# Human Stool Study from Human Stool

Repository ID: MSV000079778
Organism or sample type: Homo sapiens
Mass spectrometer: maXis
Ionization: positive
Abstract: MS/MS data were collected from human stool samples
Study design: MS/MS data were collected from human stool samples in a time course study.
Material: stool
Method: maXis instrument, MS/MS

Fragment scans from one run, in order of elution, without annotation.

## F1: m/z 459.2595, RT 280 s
MZ	abundance
99.0494	502
120.0817	745
129.1030	449
133.0728	429
133.0883	563
137.0638	648
181.0520	385
185.1686	1000
199.1845	830
229.1289	389
231.1759	478
245.1899	368
251.1042	502
275.1482	425
297.1650	502
305.1642	364
306.1722	360
316.1440	373
321.1245	393
347.1743	692
349.1897	992
375.2061	385
391.2089	542
393.2164	389
419.2306	405
435.2257	749
437.2494	927
457.2000	364

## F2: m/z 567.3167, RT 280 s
MZ	abundance
111.0485	187
120.0860	270
129.1066	181
155.0804	196
159.1002	170
164.0710	221
173.1352	163
182.0852	167
187.1111	168
187.1485	192
197.1267	230
210.1095	219
211.0797	243
217.1104	181
225.1774	185
229.1578	172
242.1242	246
244.1344	201
294.1299	188
325.1527	163
336.1606	176
378.1211	176
393.2146	382
564.8015	326
565.2014	198
565.2528	196
565.3132	245
567.3142	1000

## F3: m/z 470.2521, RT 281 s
MZ	abundance
109.0692	57
126.0967	64
130.0671	126
130.0988	64
135.0931	60
136.0786	149
147.0532	61
161.0598	63
165.0957	90
177.1140	87
181.1191	59
210.1147	162
214.0918	73
231.0680	97
233.1637	70
255.1156	70
288.1474	80
313.1210	68
330.1581	57
345.1512	74
346.1693	152
393.2197	58
419.2341	71
424.2034	62
467.2600	81
467.7403	89
468.2621	71
470.2511	1000

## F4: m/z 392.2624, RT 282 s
MZ	abundance
95.0877	82
103.0588	85
119.0898	130
120.0838	1000
127.0381	90
131.0483	88
145.0791	113
154.0970	78
166.0915	82
173.1366	94
182.0861	104
187.1106	94
195.1146	76
199.1830	75
201.8060	74
233.1674	283
237.1519	87
256.1360	76
271.1294	87
279.1768	75
280.0630	76
296.1339	106
311.1827	104
312.1633	86
329.1803	93
363.1427	117
376.2561	95
390.1386	79

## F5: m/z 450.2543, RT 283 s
MZ	abundance
120.0832	191
130.0711	146
133.0882	171
136.0775	149
159.0946	389
171.1163	160
181.1041	160
188.0732	264
198.0903	132
199.1109	133
205.1001	262
229.1601	153
236.1186	130
243.1362	143
253.0984	153
276.0949	246
287.0611	250
308.1236	127
315.1522	132
327.1359	132
331.2290	144
357.1674	130
434.3610	141
447.7430	135
448.1625	132
448.2386	208
448.7350	127
450.2525	1000

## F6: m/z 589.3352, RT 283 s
MZ	abundance
120.0886	90
133.0945	61
159.0951	83
177.1163	86
180.1077	83
186.1038	61
194.1219	167
200.1392	66
215.1458	118
217.1238	70
219.1187	61
247.1787	64
303.0677	76
314.1523	68
341.2377	96
385.1878	69
403.1646	73
437.2576	127
440.1469	66
446.1558	61
471.2674	88
525.3136	74
564.3072	84
565.3042	69
586.3258	126
586.8198	119
587.3128	118
589.3279	1000

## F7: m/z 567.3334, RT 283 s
MZ	abundance
107.0513	495
111.0476	394
121.0676	390
123.0445	568
133.0901	1000
137.0628	443
155.0732	630
177.0583	539
177.1150	500
200.1118	404
210.1199	909
217.0877	562
217.1111	399
219.1515	399
229.1194	414
229.1635	630
233.0832	380
243.1281	500
287.1619	664
305.1566	423
331.1772	524
393.2295	443
438.2363	418
453.1824	490
471.2588	611
540.2074	414
547.2579	476
564.8036	462

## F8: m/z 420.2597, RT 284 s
MZ	abundance
108.0850	153
120.0870	342
147.0987	275
150.0938	156
159.0973	282
166.0887	229
168.1069	615
171.0713	169
180.1068	202
193.0989	349
194.1113	533
202.0887	223
233.0880	155
249.1667	948
250.1695	292
265.1675	155
277.1615	275
293.1600	151
294.1624	379
295.1734	1000
296.1784	332
303.1025	165
306.1183	239
329.1082	180
374.2519	275
418.1808	201
418.2551	149
420.2588	936

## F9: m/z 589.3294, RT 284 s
MZ	abundance
99.0474	80
111.0481	80
120.0826	167
136.0791	71
162.0652	86
187.1520	74
194.1229	109
195.1290	81
199.1241	72
217.1134	71
223.1185	72
229.1610	70
235.1124	82
263.1425	135
267.0872	72
287.1604	113
321.1514	71
349.1940	80
393.1010	70
393.2180	88
465.1643	86
469.1341	86
565.3054	109
570.6460	74
586.3163	94
586.8287	166
587.3245	74
589.3275	1000

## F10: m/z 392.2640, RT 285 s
MZ	abundance
98.9802	62
110.0779	61
120.0836	1000
121.0886	123
129.1078	105
136.0793	85
161.0647	220
170.1357	62
180.1055	92
185.1028	78
189.0627	66
199.1875	100
210.1186	85
227.0820	82
233.1710	415
234.1792	81
235.0521	62
244.1039	81
245.1934	108
248.0940	67
253.0396	94
271.1270	119
272.1418	78
295.0620	62
307.1409	96
329.1407	80
347.1958	108
390.2702	68

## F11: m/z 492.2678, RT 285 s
MZ	abundance
99.0465	60
111.0456	69
120.0850	92
129.1078	81
130.0695	95
144.0805	66
159.0955	72
166.0857	75
187.1491	136
189.0625	59
197.1376	58
221.1279	85
229.1605	122
230.1216	62
233.1747	58
249.1271	66
261.1368	95
263.1413	92
281.2054	78
312.1249	105
315.1347	75
327.1351	73
347.1768	83
349.1927	85
369.1880	88
435.2175	67
489.2577	91
492.2666	1000

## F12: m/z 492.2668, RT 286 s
MZ	abundance
117.9345	58
120.0830	107
126.0947	98
144.0855	65
161.0863	82
164.0760	72
177.0575	62
187.1492	72
203.1103	85
208.2099	62
229.1601	162
230.1671	74
253.1589	81
263.1478	95
296.0658	76
310.0937	79
340.1758	71
357.0854	67
367.1603	69
372.1475	62
392.2095	78
415.2025	72
435.2241	61
436.2382	74
489.2607	101
490.1929	73
490.2552	61
492.2668	1000

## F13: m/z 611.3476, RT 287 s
MZ	abundance
133.0900	217
145.0213	74
155.0717	83
157.0906	90
199.0928	84
215.1408	87
230.1228	75
261.1402	115
279.1405	81
283.1089	80
341.1582	76
343.1737	345
344.1790	392
345.1840	156
346.1906	84
383.1157	98
393.2241	95
415.1873	94
437.2644	77
449.2111	103
484.2455	86
530.3085	83
591.2620	77
608.3311	156
608.8365	200
609.2528	104
609.3413	375
611.3441	1000

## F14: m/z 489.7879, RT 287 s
MZ	abundance
118.0964	491
120.0893	480
129.1033	470
133.0687	311
136.0799	311
175.0951	420
180.1087	318
183.1212	385
183.1528	346
189.1271	311
199.1843	392
211.1539	360
218.0938	297
229.1616	799
230.1611	413
233.1704	382
259.1481	410
260.1187	304
263.1481	1000
264.1423	392
352.1908	293
393.2173	353
410.2066	300
435.2280	325
437.2541	300
470.2218	431
473.2076	339
488.2432	841

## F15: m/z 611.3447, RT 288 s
MZ	abundance
111.0478	93
131.0748	50
133.0863	57
137.0616	104
175.1055	51
188.0815	58
223.1050	54
243.1224	76
267.0906	61
305.1618	68
326.1496	52
343.1746	125
344.1826	232
345.1878	58
349.1882	91
393.2213	78
437.2505	71
466.2466	62
467.2495	67
468.2585	53
470.2787	73
484.2557	55
591.3354	92
592.3398	65
608.3351	206
608.8319	137
609.3377	116
611.3427	1000

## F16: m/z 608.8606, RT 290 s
MZ	abundance
99.0480	291
111.0484	368
120.0859	364
129.1084	229
133.0904	1000
136.0798	389
137.0630	225
155.0741	495
159.0903	339
166.0952	264
177.1173	314
199.1044	459
215.1488	266
263.1489	227
287.1581	225
330.1695	282
343.1760	611
344.1803	527
345.1904	845
369.1339	227
375.1207	227
389.1661	255
394.2169	236
437.2440	302
470.2761	420
486.2782	236
501.2863	248
565.3105	239

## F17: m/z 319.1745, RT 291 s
MZ	abundance
106.0685	87
107.0765	48
108.0848	44
120.0863	67
124.0797	34
130.0688	33
134.0648	234
135.0698	88
136.0801	103
138.0942	37
148.0804	1000
149.0847	140
162.0964	35
166.0919	715
167.0960	50
176.0752	168
177.0805	82
190.0912	39
194.0867	588
195.0888	70
214.0933	51
228.1096	57
230.1235	54
231.1569	31
256.1049	64
258.1192	116
259.1494	64
304.1212	34

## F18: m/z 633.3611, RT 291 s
MZ	abundance
89.0636	42
120.0859	52
133.0935	105
148.0866	39
171.1161	41
173.0878	38
177.1166	40
194.0847	50
195.1276	38
217.1059	39
229.1628	56
301.1671	38
305.1643	42
331.1826	44
343.1756	639
344.1758	201
345.1855	38
466.2408	53
467.2598	45
481.2703	56
503.2580	36
510.2409	77
511.2453	61
630.3499	125
630.8512	120
631.3497	71
631.8311	36
633.3564	1000

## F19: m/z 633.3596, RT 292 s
MZ	abundance
133.0900	83
136.0789	44
159.0874	42
173.1330	39
177.1180	84
217.1079	44
229.1635	39
233.1610	40
242.1442	43
261.1401	60
301.1571	47
305.1656	54
315.1468	39
343.1763	421
344.1756	75
349.1951	63
393.2212	37
437.2493	68
466.2509	45
481.2710	49
510.2369	54
511.2468	45
608.8444	39
630.3456	131
630.8435	102
631.3504	81
631.8501	45
633.3580	1000

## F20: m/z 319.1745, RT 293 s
MZ	abundance
106.0710	280
122.0678	69
124.0778	66
132.0851	117
134.0658	282
135.0740	108
136.0829	68
148.0804	1000
149.0834	171
166.0921	632
176.0768	138
186.1006	113
188.0746	97
194.0871	456
195.0875	64
196.1028	102
200.0761	73
214.0941	138
216.1094	89
228.1058	77
230.1249	127
242.0891	106
255.1177	66
256.1060	277
257.1092	65
258.1204	180
273.1672	119
304.1239	83

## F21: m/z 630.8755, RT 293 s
MZ	abundance
113.0652	330
120.0833	343
133.0898	1000
136.0802	409
137.0663	262
155.0748	351
166.0892	335
177.1190	414
201.1266	400
205.1103	322
207.1165	262
217.1080	262
229.1620	449
235.0832	357
245.1478	300
283.1778	313
291.1816	303
305.1636	510
341.1577	264
343.1753	351
349.1922	766
393.2176	646
409.1903	327
437.2471	638
476.2368	308
481.2859	313
525.3058	518
609.3322	414

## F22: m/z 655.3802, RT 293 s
MZ	abundance
111.0467	48
113.0640	53
120.0846	50
133.0903	267
136.0774	63
159.0900	58
177.1164	212
199.1036	52
216.1541	48
217.1249	51
229.1606	52
283.1796	48
287.1494	67
305.1660	67
327.2140	64
331.1761	49
341.1587	53
349.1899	61
375.2203	52
378.1416	52
393.2169	69
463.2699	62
604.3231	48
652.3554	160
652.8625	212
653.3594	94
653.8724	72
655.3726	1000

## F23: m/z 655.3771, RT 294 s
MZ	abundance
99.0477	31
130.0935	36
133.0909	83
153.0605	33
155.0751	53
166.0914	33
173.0950	32
177.1187	50
208.1121	34
215.1480	46
229.1598	47
257.1352	33
260.1653	31
303.1450	46
349.1941	40
393.2162	77
419.2443	35
437.2511	53
437.3007	33
438.2503	42
481.2766	38
525.3072	52
652.3611	187
652.8602	117
653.2854	40
653.3668	141
653.8760	44
655.3716	1000

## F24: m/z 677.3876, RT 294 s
MZ	abundance
129.1082	112
133.0911	98
136.0772	91
143.1250	88
155.0780	119
177.1159	112
187.1140	95
207.1171	131
217.0768	94
235.1112	132
235.1515	88
262.1294	93
305.1637	94
321.1230	120
349.2010	121
350.1463	185
371.7018	81
393.2323	94
421.2229	82
437.2547	101
450.2236	83
481.2687	90
525.3057	103
549.2888	92
657.2957	89
674.3771	160
675.3832	159
677.3812	1000

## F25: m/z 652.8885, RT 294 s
MZ	abundance
111.0481	283
129.1058	250
131.0725	280
133.0904	1000
137.0629	269
155.0764	234
174.1367	280
175.0992	244
177.1157	789
190.0910	237
199.0985	262
215.1448	267
217.1140	453
243.1328	333
257.0614	244
261.1339	561
277.1026	225
287.1588	230
305.1646	255
321.1396	260
331.1839	248
349.2029	618
394.2270	402
437.2471	437
481.2740	565
525.3032	421
565.3041	255
649.3217	253

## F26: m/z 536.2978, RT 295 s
MZ	abundance
102.0815	95
120.0852	196
124.0808	86
155.0756	86
159.0968	210
173.0960	101
180.1055	90
186.0972	111
187.1160	100
187.1554	108
207.0761	122
209.1063	89
217.1032	145
233.1768	92
248.1369	125
275.1246	86
289.1956	101
301.1709	106
303.1706	113
362.1985	124
411.1567	93
411.2034	110
429.9082	88
452.5327	87
479.2707	112
533.2911	113
534.1465	97
536.2960	1000

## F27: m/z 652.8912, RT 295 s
MZ	abundance
111.0515	298
120.0831	323
129.1089	315
131.0762	308
133.0908	1000
137.0667	291
159.0964	364
173.0853	403
177.1158	584
199.1015	399
217.1138	692
229.1633	521
251.0952	298
261.1381	499
262.1463	416
303.1443	320
305.1653	487
347.1761	308
349.1919	699
393.2176	526
419.2442	313
437.2498	822
481.2716	831
503.2583	296
525.2982	528
569.3305	408
630.3502	489
630.8654	323

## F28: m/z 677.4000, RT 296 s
MZ	abundance
120.0838	266
129.1106	315
133.0901	1000
175.1035	367
177.0263	257
177.1176	462
181.0932	264
201.1291	262
207.1208	518
235.1161	301
243.1286	323
261.1388	496
263.1065	288
269.1498	318
290.1702	288
303.1405	266
327.2125	281
331.1880	435
341.2017	257
350.1459	834
376.2126	281
437.2463	557
481.2807	462
569.3281	313
674.3783	469
674.8782	641
675.3624	433
675.3968	445

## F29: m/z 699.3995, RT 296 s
MZ	abundance
133.0901	89
137.0692	48
177.1192	64
208.1059	52
217.1091	98
245.1035	48
261.1391	43
262.1411	54
269.0885	48
289.1685	42
305.1655	71
340.1927	56
340.2624	43
349.1955	57
379.2477	41
393.2219	105
422.2073	42
437.2497	79
481.2797	55
570.3229	54
609.3074	44
633.3589	57
633.8575	45
655.3726	74
696.3835	137
696.8885	68
697.3961	78
699.4001	1000

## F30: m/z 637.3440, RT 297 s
MZ	abundance
103.0583	25
120.0832	28
133.0921	56
136.0804	39
155.0798	25
159.0968	24
205.1042	29
223.1187	27
233.1495	27
263.1501	25
271.1556	41
279.1422	34
331.1187	22
343.1754	470
344.1848	1000
345.1875	269
346.1914	63
352.1466	27
467.2411	27
468.2634	51
469.2725	181
470.2730	57
471.2748	33
512.2551	183
512.3351	28
513.2650	56
635.3281	63
637.3459	337

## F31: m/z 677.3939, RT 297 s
MZ	abundance
111.0513	35
133.0894	123
134.0947	24
137.0641	32
138.0699	26
153.0636	24
177.1181	70
178.1212	28
243.1270	28
261.1412	35
262.1389	24
305.1659	57
306.1682	26
349.1940	81
350.1461	51
375.2182	50
393.2196	31
394.2215	27
437.2507	53
481.2737	39
503.2675	27
525.3076	41
543.3439	31
674.3769	128
674.8845	134
675.3792	92
675.8881	30
677.3885	1000

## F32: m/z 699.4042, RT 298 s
MZ	abundance
111.0499	49
133.0912	101
137.0660	44
152.0767	47
157.0919	45
173.0907	45
177.1178	74
180.1054	51
199.1132	45
222.1561	54
229.1591	75
233.1686	45
261.1355	48
292.1248	39
305.1621	41
369.2241	39
393.2151	73
425.1422	60
481.2807	65
525.2999	75
551.3212	40
567.3263	42
609.3082	48
633.3668	48
696.3880	148
696.8974	180
697.3995	98
699.4030	1000

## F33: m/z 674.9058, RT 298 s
MZ	abundance
111.0476	245
133.0912	1000
137.0656	237
153.0554	193
155.0738	193
159.1012	206
177.1160	441
185.1335	186
187.1054	179
199.1008	242
217.1135	399
243.1336	216
261.1345	450
283.1856	264
287.1586	240
305.1669	696
349.1949	288
389.1830	186
393.2226	273
419.2458	182
437.2512	604
459.2394	202
481.2755	385
525.3071	456
547.2958	250
569.3325	297
591.3203	213
652.8685	182

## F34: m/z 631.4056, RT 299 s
MZ	abundance
107.0888	317
119.0899	341
121.1056	315
133.1063	369
145.1066	372
159.1229	269
173.1380	325
175.1532	405
185.1378	467
187.1545	723
189.1688	333
191.1500	427
199.1542	747
201.1705	1000
203.1508	736
205.1665	392
213.1694	828
217.1645	367
219.1808	415
245.1624	344
249.1585	337
267.2219	374
405.3286	969
406.3276	358
407.3411	443
423.3388	481
433.3254	302
451.3338	414

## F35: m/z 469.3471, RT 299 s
MZ	abundance
107.0903	141
110.0746	148
119.0902	300
131.0908	221
133.0875	134
133.1060	150
145.1067	181
147.1207	171
156.0847	136
159.1219	175
173.1386	245
175.1566	173
187.1539	168
199.1537	205
200.1552	138
201.1724	260
204.1542	150
205.1632	204
210.1150	233
213.1693	188
249.1609	140
253.2056	148
285.1703	164
343.1766	351
344.1858	1000
345.1865	271
405.3254	402
423.3460	154

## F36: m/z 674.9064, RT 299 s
MZ	abundance
95.0557	215
111.0471	273
133.0901	1000
134.0942	496
137.0635	222
155.0755	427
166.0989	215
175.0967	411
177.1184	558
199.1001	340
213.1784	249
217.1073	269
233.0795	222
243.1296	340
261.1387	305
263.1083	227
305.1682	442
321.1384	233
349.1952	484
375.2143	496
393.2262	413
437.2520	598
481.2755	504
482.2746	466
507.2970	220
525.3091	689
569.3335	315
672.2878	216

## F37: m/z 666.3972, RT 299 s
MZ	abundance
118.0887	225
120.0873	389
133.0914	1000
136.0826	242
137.0645	313
155.0762	209
175.1051	232
177.1172	313
177.1574	234
217.1137	207
261.1404	379
303.1486	211
305.1668	387
333.1913	260
335.1754	234
349.1931	563
393.2242	644
437.2543	738
438.2523	260
468.2043	213
481.2767	678
482.2844	305
503.2587	225
526.3126	248
551.3155	219
569.3236	330
570.3549	285
662.8710	215

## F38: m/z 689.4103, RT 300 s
MZ	abundance
111.0489	96
133.0882	269
177.1154	71
215.1484	82
217.1086	79
228.1372	81
259.1175	81
261.1377	95
283.1812	73
302.1254	93
305.1727	124
306.1706	80
349.1936	177
353.1960	78
370.2260	76
375.2131	105
393.2210	127
437.2534	115
481.2776	163
521.2842	91
525.3096	83
527.3486	236
528.3551	90
596.3088	84
613.3675	72
655.3780	79
655.8776	72
689.4075	1000

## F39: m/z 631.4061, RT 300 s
MZ	abundance
119.0902	307
121.1063	496
135.1202	319
145.1054	379
159.1224	715
161.1377	307
173.1382	509
175.1534	790
177.1684	367
185.1394	314
187.1534	1000
188.1569	374
199.1546	587
201.1722	730
203.1497	450
205.1683	333
213.1696	555
215.1476	301
217.1687	405
219.1820	403
233.1644	428
249.1547	359
259.1757	293
267.2227	369
405.3315	766
406.3334	478
433.3252	410
451.3333	426

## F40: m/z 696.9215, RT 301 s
MZ	abundance
111.0484	271
131.0758	206
133.0906	1000
136.0887	198
144.0844	289
155.0745	365
159.1003	217
177.1176	820
217.1141	294
221.1376	198
243.1309	259
259.1165	198
261.1381	294
287.1541	280
305.1649	673
331.1896	253
349.1971	219
375.2151	302
381.6767	217
393.2246	694
437.2482	446
438.2599	193
472.2650	201
481.2769	321
525.3073	407
569.3330	238
591.3264	204
613.3578	198

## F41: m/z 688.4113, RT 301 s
MZ	abundance
111.0486	195
113.0648	211
120.0868	195
133.0911	1000
144.0820	280
155.0769	294
158.1069	220
159.1251	209
173.0860	225
177.1197	400
195.1303	229
217.1162	357
243.1386	185
261.1381	266
287.1577	305
305.1677	770
349.1963	423
350.1978	194
393.2247	435
437.2514	445
438.2628	215
481.2760	509
521.2726	201
525.3090	349
526.2979	195
569.3273	396
570.3319	194
591.3112	199

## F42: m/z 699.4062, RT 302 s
MZ	abundance
131.0748	18
133.0920	97
166.0937	34
173.0832	22
175.1041	24
177.1189	52
199.1054	22
239.1527	19
245.1472	19
261.1404	26
287.1552	26
305.1693	31
349.1998	28
375.2086	20
393.2257	54
419.2481	21
437.2493	69
478.2581	20
481.2749	64
482.2842	30
525.3068	34
547.2969	19
569.3316	23
674.3772	23
696.3934	108
696.8959	66
697.3925	95
699.4037	1000

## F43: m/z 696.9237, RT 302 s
MZ	abundance
99.0500	226
113.0656	253
120.0865	259
133.0923	1000
137.0658	454
144.0848	264
155.0765	586
175.1029	270
177.1175	706
221.1477	242
239.1585	248
261.1407	286
262.1473	248
283.1872	220
287.1663	231
305.1666	570
331.1841	228
349.1967	595
375.2217	282
393.2233	477
394.2228	339
437.2539	728
481.2792	694
482.2829	295
525.3084	581
569.3265	488
570.3348	230
591.3148	259

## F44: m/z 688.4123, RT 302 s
MZ	abundance
113.0629	274
120.0855	267
131.0757	321
133.0910	793
137.0661	542
177.1187	753
221.1382	358
227.1832	242
239.1578	267
243.1277	298
261.1440	509
305.1642	561
306.1670	407
327.2270	240
349.1952	711
391.1898	256
393.2214	805
411.1976	251
437.2474	1000
438.2472	230
481.2793	828
502.3140	237
525.3086	554
569.3301	260
593.3370	435
613.3773	263
666.3776	237
686.2178	393

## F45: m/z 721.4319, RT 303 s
MZ	abundance
95.0523	197
133.0912	1000
155.0764	446
175.1009	311
177.1198	722
195.1260	274
217.1123	210
217.1420	189
226.1292	260
243.1305	215
261.1415	196
263.1467	383
287.1651	337
289.1166	284
305.1676	337
327.2126	271
331.1868	284
349.1940	196
393.2239	197
419.2394	239
437.2502	241
438.2552	199
481.2803	262
542.2853	193
655.8726	244
718.4055	679
718.9131	614
719.4109	618

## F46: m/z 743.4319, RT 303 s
MZ	abundance
133.0927	162
155.0750	47
166.0919	44
177.1166	117
186.1284	35
195.1310	34
200.1036	38
239.1619	31
243.1319	32
245.1418	39
261.1414	67
262.1449	31
283.1841	37
343.2043	33
349.2000	69
350.1927	32
393.2249	61
427.2612	31
437.2491	89
481.2804	51
525.3062	97
526.3057	36
569.3384	39
677.3918	34
740.4195	139
740.9299	137
741.4221	118
743.4310	1000

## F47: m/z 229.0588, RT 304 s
MZ	abundance
113.0442	23
115.0587	20
127.0599	61
128.0669	396
129.0746	186
131.0543	116
132.0584	23
139.0609	178
140.0632	34
145.0716	38
155.0653	85
156.0662	21
157.0713	1000
158.0744	190
167.0570	24
168.0632	48
173.0630	46
183.0517	53
184.0583	116
185.0667	340
186.0694	33
195.0620	60
211.0502	20
229.0580	210

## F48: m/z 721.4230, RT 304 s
MZ	abundance
111.0486	32
133.0918	152
155.0777	29
177.1197	62
199.1009	26
239.1561	31
243.1288	28
261.1408	35
263.1490	25
287.1598	46
305.1683	59
349.1973	64
375.2129	25
393.2241	66
419.2444	25
437.2521	43
463.2656	25
481.2759	57
525.3093	42
569.3336	31
614.3613	25
696.4069	28
697.3866	22
718.4113	141
718.9147	70
719.4142	53
719.9050	31
721.4194	1000

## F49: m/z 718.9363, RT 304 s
MZ	abundance
99.0502	117
113.0659	154
133.0914	1000
136.0807	151
137.0663	169
155.0823	136
177.1194	604
181.0888	145
185.1671	114
217.1126	350
229.0584	151
261.1416	159
263.1481	257
305.1680	392
327.2165	183
349.1965	434
363.1902	119
375.2160	138
393.2226	362
394.2186	131
419.2402	123
437.2504	281
438.2541	134
481.2790	594
525.3092	360
526.3080	205
569.3364	182
591.2989	130

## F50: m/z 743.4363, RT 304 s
MZ	abundance
110.0814	54
131.0721	40
133.0914	279
137.0629	49
151.1081	39
155.0773	57
175.1015	58
177.1204	146
184.1099	42
199.1039	43
221.1437	59
225.1208	55
226.1659	41
239.1558	51
261.1423	40
287.1608	59
393.2219	61
394.2243	43
419.2425	54
437.2449	103
481.2762	88
525.3071	66
569.3365	56
580.2385	42
740.4274	136
740.9168	134
741.4234	99
743.4306	1000

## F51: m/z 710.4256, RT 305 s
MZ	abundance
113.0670	268
133.0912	1000
153.0624	270
157.0955	181
173.0884	310
175.1015	179
177.1191	569
188.1121	221
199.1018	240
217.1106	259
221.1439	194
226.1272	298
239.1549	253
243.1306	185
261.1413	551
305.1667	560
305.6828	203
331.1867	240
343.1768	241
349.1925	530
393.2213	595
437.2528	476
481.2798	417
482.2812	238
525.3140	509
526.3164	435
569.3365	402
707.3831	218
